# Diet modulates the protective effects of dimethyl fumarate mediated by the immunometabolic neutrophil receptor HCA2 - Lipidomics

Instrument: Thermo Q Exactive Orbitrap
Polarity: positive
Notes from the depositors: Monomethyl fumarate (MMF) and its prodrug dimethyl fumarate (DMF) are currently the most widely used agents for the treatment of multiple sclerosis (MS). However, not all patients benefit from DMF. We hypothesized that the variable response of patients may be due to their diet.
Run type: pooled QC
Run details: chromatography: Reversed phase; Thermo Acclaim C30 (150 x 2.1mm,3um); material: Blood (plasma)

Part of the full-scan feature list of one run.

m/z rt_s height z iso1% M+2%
534.391 289 3.0e5 1 29 -
524.450 289 2.9e5 - - -
541.325 289 2.0e5 - - -
542.419 289 1.7e5 - - -
622.442 291 8.5e6 1 36 7
644.424 291 4.9e6 1 35 7
619.479 291 1.7e6 1 37 7
702.212 291 1.5e6 1 61 45
712.412 291 3.4e5 1 41 -
788.543 291 3.0e5 - - -
810.523 291 2.6e5 1 43 -
585.351 291 2.4e5 - - -
725.518 291 1.8e5 1 42 -
838.558 291 1.8e5 1 56 -
413.265 293 5.1e5 1 23 -
379.280 293 4.4e5 1 24 -
667.477 294 2.8e5 1 41 -
645.495 295 7.2e5 1 39 -
480.424 295 2.3e5 1 33 -
393.296 298 2.0e6 1 27 4
412.319 298 1.8e5 - - -
1316.729 300 3.2e5 1 64 31
1027.588 300 2.8e5 1 55 -
473.316 301 1.2e6 1 40 -
1006.659 301 9.2e5 1 71 19
604.432 301 8.8e5 1 38 9
1011.613 301 8.0e5 1 68 -
495.298 301 4.9e5 1 34 -
518.374 301 3.0e5 - - -
381.296 301 2.4e5 - - -
999.574 303 1.5e6 1 60 27
552.308 303 8.7e5 1 32 -
511.281 303 8.3e5 1 31 -
369.350 303 7.3e5 1 35 -
579.268 303 6.9e5 1 30 -
1067.561 303 5.4e5 1 53 25
1487.865 303 4.0e5 - - -
368.424 303 3.6e5 1 30 -
878.265 303 3.4e5 1 45 -
1135.549 303 2.9e5 1 68 -
511.374 303 2.1e5 1 40 -
856.283 303 2.0e5 1 51 -
443.101 303 1.9e5 - - -
784.212 303 1.7e5 1 73 -
647.256 304 7.2e5 1 32 -
1187.688 304 2.0e5 1 69 -
631.162 304 1.9e5 1 49 -
715.243 306 3.1e5 1 34 -
979.627 306 1.9e5 - - -
484.377 306 1.9e5 - - -
489.312 308 2.0e5 - - -
968.622 308 2.0e5 - - -
633.495 314 3.5e5 1 40 -
1002.394 314 2.9e5 - - -
426.336 314 2.8e5 - - -
1013.149 314 2.6e5 - - -
621.496 314 2.2e5 1 47 -
948.718 314 2.1e5 - - -
1024.407 314 2.0e5 - - -
976.666 314 2.0e5 1 63 -
897.565 314 1.8e5 - - -
934.640 315 5.1e6 1 66 19
955.568 315 4.6e6 1 63 26
939.594 315 4.6e6 1 64 23
536.407 315 2.0e5 - - -
962.670 315 1.9e5 1 77 -
904.692 318 2.3e5 1 42 -
642.210 318 1.9e5 1 59 -
980.381 320 2.9e5 - - -
853.539 320 1.9e5 - - -
592.433 321 3.4e5 1 29 -
969.124 321 3.3e5 2 116 -
860.667 321 3.1e5 1 54 -
969.375 321 2.9e5 - - -
958.369 321 2.8e5 - - -
1035.919 321 2.6e5 1 42 -
1024.156 321 2.0e5 - - -
899.338 321 2.0e5 - - -
1023.905 321 1.8e5 - - -
910.597 321 1.8e5 1 37 -
564.438 323 7.2e5 1 33 -
566.418 323 6.6e5 1 34 -
1024.913 323 2.9e5 - - -
1036.171 323 2.2e5 - - -
816.641 324 3.7e5 1 44 -
958.118 324 3.3e5 - - -
990.886 324 2.6e5 - - -
1047.177 324 1.8e5 2 64 -
1035.163 324 1.8e5 2 106 -
538.423 326 2.1e6 1 30 5
1002.900 326 3.8e5 2 88 -
389.972 326 2.9e5 - - -
991.137 326 2.9e5 2 118 -
560.405 326 2.7e5 1 30 -
424.320 326 2.4e5 - - -
968.873 327 3.0e5 - - -
914.092 327 2.8e5 - - -
1002.143 327 2.6e5 - - -
1025.415 327 2.5e5 - - -
1001.892 327 2.5e5 - - -
